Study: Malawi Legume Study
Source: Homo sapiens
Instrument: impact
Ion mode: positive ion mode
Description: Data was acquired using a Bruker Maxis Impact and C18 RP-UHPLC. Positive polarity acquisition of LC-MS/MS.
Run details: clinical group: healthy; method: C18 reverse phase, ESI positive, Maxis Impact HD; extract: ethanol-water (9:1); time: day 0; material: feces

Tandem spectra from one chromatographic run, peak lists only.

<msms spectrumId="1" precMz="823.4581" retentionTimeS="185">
<mz_values>185.0884 214.1122 228.1261 229.1589 277.0866 297.1561 298.1746 300.2270 304.1107 327.2108 423.2664 511.2911 514.5905 529.2998 642.3864 643.3853 820.3259 823.4562</mz_values>
<intensity_values>77 57 62 49 47 67 62 48 51 129 62 87 54 95 71 56 49 1000</intensity_values>
</msms>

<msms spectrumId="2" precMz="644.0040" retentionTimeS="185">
<mz_values>119.9127 219.0087 254.9278 329.1318 386.9296 427.1016 439.2161 469.4823 582.0075 583.9483 595.6461 602.0239 622.0365 637.9880 640.9923 641.0474 641.5031 644.0059</mz_values>
<intensity_values>61 69 61 63 73 63 71 67 67 63 71 97 86 74 193 86 138 1000</intensity_values>
</msms>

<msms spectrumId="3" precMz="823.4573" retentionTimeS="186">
<mz_values>175.1106 185.0907 186.0952 204.0714 214.1202 228.1345 281.2085 299.2094 327.1982 410.2321 430.2293 440.2906 493.2798 501.2989 511.3052 529.2957 642.3854 823.4582</mz_values>
<intensity_values>69 63 58 47 96 105 54 85 58 66 105 60 105 55 67 168 49 1000</intensity_values>
</msms>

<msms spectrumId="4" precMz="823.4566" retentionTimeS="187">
<mz_values>214.1205 215.1101 215.1417 299.2069 327.2065 329.1788 391.7222 398.2027 409.2565 412.2138 430.2249 483.2924 493.2816 501.2950 511.2869 529.2919 622.0229 823.4557</mz_values>
<intensity_values>44 59 62 90 66 48 44 58 47 53 54 49 49 49 77 153 50 1000</intensity_values>
</msms>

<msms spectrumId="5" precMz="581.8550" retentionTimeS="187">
<mz_values>140.0673 168.1172 183.1467 211.1440 215.1401 294.1364 306.1898 312.1773 312.1963 409.2401 431.2451 452.7385 459.5078 552.0942 561.2676 579.2831 579.7949 581.8488</mz_values>
<intensity_values>252 119 116 232 160 113 150 133 113 167 130 136 119 130 177 126 133 1000</intensity_values>
</msms>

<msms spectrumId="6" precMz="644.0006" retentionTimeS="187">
<mz_values>173.0930 195.0708 245.1509 246.9254 251.1468 324.0752 332.9270 360.0014 368.1631 409.2385 450.1769 516.9797 581.1052 602.0149 622.0331 627.7211 640.9989 641.1854</mz_values>
<intensity_values>327 282 382 309 363 291 300 291 318 300 291 282 336 373 336 373 1000 327</intensity_values>
</msms>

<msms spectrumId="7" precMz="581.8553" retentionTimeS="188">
<mz_values>126.0546 140.0686 161.1089 167.1133 196.8572 211.1465 215.1353 266.1299 309.7043 312.1855 409.2396 431.2415 445.2281 507.2197 544.3243 578.3277 579.3450 581.8553</mz_values>
<intensity_values>415 555 235 355 195 200 320 205 225 270 650 220 210 205 315 320 220 1000</intensity_values>
</msms>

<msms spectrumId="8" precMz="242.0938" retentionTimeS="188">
<mz_values>137.0605 140.9807 150.0689 162.0651 165.0419 178.9989 189.1400 197.0094 206.1121 210.1355 211.0296 214.0702 214.1549 215.0233 222.0787 229.0799 234.1700 242.0949</mz_values>
<intensity_values>350 62 69 69 69 186 62 234 60 64 86 64 89 89 66 86 100 1000</intensity_values>
</msms>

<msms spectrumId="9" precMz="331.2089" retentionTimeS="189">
<mz_values>81.0722 116.0361 122.0095 149.0607 150.0633 151.0655 167.9481 246.1571 262.1541 273.1168 273.1621 281.0527 288.0898 297.9679 298.9264 329.1082 329.1932 331.2094</mz_values>
<intensity_values>35 30 30 251 50 31 34 35 31 28 30 28 30 38 32 36 36 1000</intensity_values>
</msms>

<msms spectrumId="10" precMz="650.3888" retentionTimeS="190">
<mz_values>140.1103 175.0386 251.1461 253.2023 255.2114 263.1402 337.1022 338.1134 543.3309 573.1791 574.3800 575.3875 590.3701 592.3901 593.3889 632.3791 646.8502 650.3907</mz_values>
<intensity_values>139 204 129 310 133 150 286 156 259 143 143 136 510 310 235 357 139 1000</intensity_values>
</msms>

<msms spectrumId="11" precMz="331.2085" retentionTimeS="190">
<mz_values>113.0573 149.0601 149.1337 191.0272 201.8421 222.9376 231.9942 238.0984 241.1041 244.9370 244.9707 250.0742 253.0344 264.9961 314.9557 329.1577 329.1836 331.2093</mz_values>
<intensity_values>21 368 18 20 30 20 20 26 18 18 18 18 20 20 20 46 33 1000</intensity_values>
</msms>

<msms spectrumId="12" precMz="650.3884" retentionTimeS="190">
<mz_values>161.1340 187.1314 251.1473 255.2085 296.1202 337.1013 435.2783 545.3533 572.3550 590.3621 592.3872 593.3896 616.7859 632.3736 634.3955 647.3076 647.8013 650.3925</mz_values>
<intensity_values>164 132 189 471 146 632 246 179 161 571 904 293 322 221 279 214 311 1000</intensity_values>
</msms>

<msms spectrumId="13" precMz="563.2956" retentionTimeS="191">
<mz_values>97.0279 121.0653 145.0491 161.1335 163.0601 255.2115 295.1033 457.2090 457.7095 490.3543 491.3501 512.2411 526.7506 527.2576 535.7629 536.2630 536.7654 556.7652</mz_values>
<intensity_values>122 90 126 110 233 98 119 417 124 254 91 138 328 165 1000 539 88 113</intensity_values>
</msms>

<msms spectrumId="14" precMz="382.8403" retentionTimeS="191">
<mz_values>116.9895 133.1045 145.0489 168.9783 219.0185 242.0561 249.1087 258.1332 259.1323 261.0306 279.0342 302.1577 312.8101 329.0823 362.8300 363.1691 381.1286 382.8409</mz_values>
<intensity_values>92 104 106 129 124 111 138 138 542 164 152 97 124 164 240 180 124 1000</intensity_values>
</msms>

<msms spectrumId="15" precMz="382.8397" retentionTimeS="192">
<mz_values>97.0272 161.1314 173.0281 191.0417 219.0146 237.0293 255.2104 257.0619 259.1294 263.0646 308.0725 362.8349 363.0600 363.1702 363.8322 381.0707 381.1798 382.8407</mz_values>
<intensity_values>90 151 80 193 199 130 94 124 99 136 126 457 124 212 98 172 80 1000</intensity_values>
</msms>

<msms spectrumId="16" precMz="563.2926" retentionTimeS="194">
<mz_values>121.0655 133.0476 145.0505 163.0575 255.2115 295.0980 430.3322 457.2024 457.7158 490.3546 491.3556 512.2444 526.7640 527.2603 535.7641 536.2625 536.7663 556.7654</mz_values>
<intensity_values>163 189 216 166 104 136 127 228 112 205 90 85 239 188 1000 375 96 136</intensity_values>
</msms>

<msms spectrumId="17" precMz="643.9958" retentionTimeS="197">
<mz_values>127.0368 190.0943 226.1047 243.0494 288.7812 378.2322 385.1219 419.2515 497.0605 549.9494 555.6606 602.0253 609.2239 640.9523 641.0046 642.1486 642.2393 642.3009</mz_values>
<intensity_values>316 265 248 273 265 291 325 299 316 282 291 385 462 333 513 1000 419 282</intensity_values>
</msms>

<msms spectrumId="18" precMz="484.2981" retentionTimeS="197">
<mz_values>112.0372 112.0896 131.0868 156.0798 157.1308 167.1055 191.1514 195.1143 202.1270 209.2268 217.9855 281.8311 298.9772 300.1394 438.3002 466.3067 482.2772 484.3005</mz_values>
<intensity_values>49 53 43 105 46 49 43 56 52 63 45 45 56 46 158 50 63 1000</intensity_values>
</msms>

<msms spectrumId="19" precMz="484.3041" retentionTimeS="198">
<mz_values>84.0460 86.0955 98.0586 156.0774 166.1045 180.1008 219.1194 228.0566 337.1187 373.1414 397.0497 422.0431 438.2920 449.2545 481.2285 482.2331 482.2711 484.2996</mz_values>
<intensity_values>50 76 43 103 43 50 73 45 50 43 43 43 153 48 138 101 68 1000</intensity_values>
</msms>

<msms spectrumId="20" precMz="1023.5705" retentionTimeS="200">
<mz_values>173.1289 185.0939 223.9751 284.1618 302.1785 326.1637 367.1982 385.2103 386.2122 499.2935 533.0896 616.3299 630.3398 712.4036 729.4150 730.3884 843.5150 1023.5771</mz_values>
<intensity_values>157 119 86 189 98 75 100 248 77 79 80 82 96 86 313 87 94 1000</intensity_values>
</msms>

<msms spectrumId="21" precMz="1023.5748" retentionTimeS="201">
<mz_values>173.1311 201.1228 215.1371 284.1567 295.1631 298.1782 367.2063 385.2125 403.2171 498.2899 529.2964 555.3246 612.3231 630.3518 693.3923 711.4048 729.4180 1023.5707</mz_values>
<intensity_values>141 79 80 62 60 68 62 119 73 83 65 62 65 78 61 155 87 1000</intensity_values>
</msms>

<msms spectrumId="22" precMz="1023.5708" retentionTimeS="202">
<mz_values>173.1265 185.0935 201.1200 203.1028 284.1597 302.1699 367.1962 385.2053 498.2935 529.3049 612.3207 630.3365 711.4072 712.4059 729.4119 730.4254 842.4999 1023.5710</mz_values>
<intensity_values>131 43 98 32 33 62 58 70 133 32 38 56 51 65 84 41 61 1000</intensity_values>
</msms>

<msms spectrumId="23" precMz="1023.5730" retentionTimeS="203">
<mz_values>173.1281 185.0925 187.1434 201.1230 228.1349 284.1634 302.1728 327.1942 367.1977 385.2049 428.2535 498.2957 630.3389 701.4149 711.4061 729.4185 842.4819 1023.5752</mz_values>
<intensity_values>220 66 85 244 124 105 81 94 121 107 68 70 153 77 85 154 71 1000</intensity_values>
</msms>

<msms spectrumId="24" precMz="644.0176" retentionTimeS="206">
<mz_values>86.0770 128.1064 130.0977 149.0586 223.1525 326.1453 337.0863 362.0274 504.3842 535.1592 537.9565 566.3445 580.2532 602.0055 619.6441 641.0032 642.2655 644.0085</mz_values>
<intensity_values>65 101 65 60 58 58 54 60 56 72 63 56 60 81 69 152 90 1000</intensity_values>
</msms>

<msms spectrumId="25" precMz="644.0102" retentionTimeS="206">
<mz_values>85.0298 154.9817 236.0399 245.9391 246.1269 279.9700 391.0730 393.9732 448.4696 492.1245 495.1703 524.1182 539.0886 602.0355 641.0091 641.3420 641.3875 644.0119</mz_values>
<intensity_values>56 68 82 64 56 56 56 56 68 58 70 60 62 82 253 64 138 1000</intensity_values>
</msms>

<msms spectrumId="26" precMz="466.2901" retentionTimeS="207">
<mz_values>128.0537 145.1105 194.9190 233.1801 254.1445 269.1298 301.2123 304.0757 318.1517 343.1501 344.1718 344.9498 404.2924 406.2504 432.2160 446.9999 463.2819 466.2935</mz_values>
<intensity_values>67 67 67 71 86 82 96 82 76 90 168 73 73 90 86 117 84 1000</intensity_values>
</msms>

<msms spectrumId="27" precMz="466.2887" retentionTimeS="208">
<mz_values>110.0721 139.1126 156.0753 171.1083 179.0537 209.7546 229.1463 258.1622 283.1654 294.1789 327.0092 343.1714 344.1755 345.1339 463.1844 464.1975 464.2838 466.2879</mz_values>
<intensity_values>146 89 333 98 89 86 89 98 131 152 89 86 196 113 259 173 122 1000</intensity_values>
</msms>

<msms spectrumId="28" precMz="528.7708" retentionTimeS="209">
<mz_values>116.0814 131.0567 145.0460 153.1110 159.1180 163.0613 180.0936 283.2059 325.1269 326.1820 416.3425 417.3525 450.3315 457.2314 457.4818 521.2047 526.3235 528.7742</mz_values>
<intensity_values>61 69 63 60 100 119 88 65 71 65 154 77 77 83 61 63 140 1000</intensity_values>
</msms>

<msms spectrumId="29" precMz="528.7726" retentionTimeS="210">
<mz_values>85.0276 127.0381 146.0537 164.0697 259.0781 380.1747 414.1122 416.3514 417.3639 437.6777 457.1947 463.7532 469.1500 480.3031 519.7466 520.2624 526.3144 528.7743</mz_values>
<intensity_values>34 62 35 35 42 45 45 68 66 40 35 39 35 43 61 36 41 1000</intensity_values>
</msms>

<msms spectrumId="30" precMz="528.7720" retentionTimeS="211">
<mz_values>127.0413 178.0174 229.0771 241.0706 255.2155 293.2175 363.0833 373.1632 388.1479 399.3227 416.3542 417.3577 469.5086 519.7641 520.2634 525.2995 525.7499 528.7722</mz_values>
<intensity_values>51 33 35 49 44 39 35 51 38 40 101 40 34 70 36 62 38 1000</intensity_values>
</msms>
